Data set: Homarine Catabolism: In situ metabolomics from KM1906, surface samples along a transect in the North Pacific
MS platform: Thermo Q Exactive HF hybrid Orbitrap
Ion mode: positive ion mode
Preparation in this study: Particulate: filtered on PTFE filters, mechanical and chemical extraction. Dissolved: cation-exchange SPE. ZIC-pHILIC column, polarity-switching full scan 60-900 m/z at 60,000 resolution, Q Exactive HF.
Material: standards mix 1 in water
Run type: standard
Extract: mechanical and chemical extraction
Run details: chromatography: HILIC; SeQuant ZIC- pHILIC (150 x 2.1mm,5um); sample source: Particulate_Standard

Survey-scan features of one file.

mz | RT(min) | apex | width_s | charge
197.017 | 21.76 | 3.4e4 | 64 | -
239.128 | 21.76 | 3.1e4 | 181 | -
324.077 | 21.76 | 2.7e4 | 15 | -
435.951 | 21.76 | 2.5e4 | 37 | -
195.138 | 21.76 | 2.0e4 | 18 | -
375.937 | 21.77 | 6.3e4 | 110 | -
98.061 | 21.77 | 2.2e4 | 19 | -
276.928 | 21.77 | 2.1e4 | 41 | -
452.881 | 21.79 | 9.0e4 | 69 | -
60.058 | 21.79 | 5.6e4 | 20 | -
273.127 | 21.79 | 2.6e4 | 52 | -
316.188 | 21.80 | 3.0e4 | 64 | -
170.118 | 21.80 | 2.5e4 | 12 | -
600.849 | 21.80 | 2.3e4 | 37 | -
221.017 | 21.80 | 2.0e4 | 49 | -
468.942 | 21.80 | 1.9e4 | 26 | -
454.878 | 21.80 | 1.9e4 | 14 | -
90.055 | 21.80 | 1.9e4 | 11 | -
373.947 | 21.82 | 3.2e4 | 15 | -
157.122 | 21.82 | 2.8e4 | 19 | -
123.965 | 21.82 | 2.7e4 | 37 | -
157.086 | 21.82 | 2.6e4 | 51 | -
124.039 | 21.82 | 2.6e4 | 20 | -
195.088 | 21.82 | 2.3e4 | 10 | -
506.853 | 21.82 | 2.3e4 | 21 | -
216.979 | 21.82 | 2.2e4 | 9 | -
297.960 | 21.82 | 2.1e4 | 55 | -
237.075 | 21.82 | 2.0e4 | 25 | -
236.113 | 21.83 | 5.8e4 | 188 | -
402.884 | 21.83 | 5.0e4 | 168 | -
198.001 | 21.83 | 4.4e4 | 58 | -
162.929 | 21.83 | 4.1e4 | 132 | -
120.024 | 21.83 | 3.9e4 | 87 | -
195.122 | 21.83 | 3.0e4 | 28 | -
128.107 | 21.83 | 2.7e4 | 216 | -
235.061 | 21.83 | 2.3e4 | 30 | -
213.078 | 21.83 | 2.0e4 | 18 | -
250.051 | 21.85 | 4.2e4 | 99 | -
119.040 | 21.85 | 4.2e4 | 71 | -
220.925 | 21.85 | 2.8e4 | 165 | -
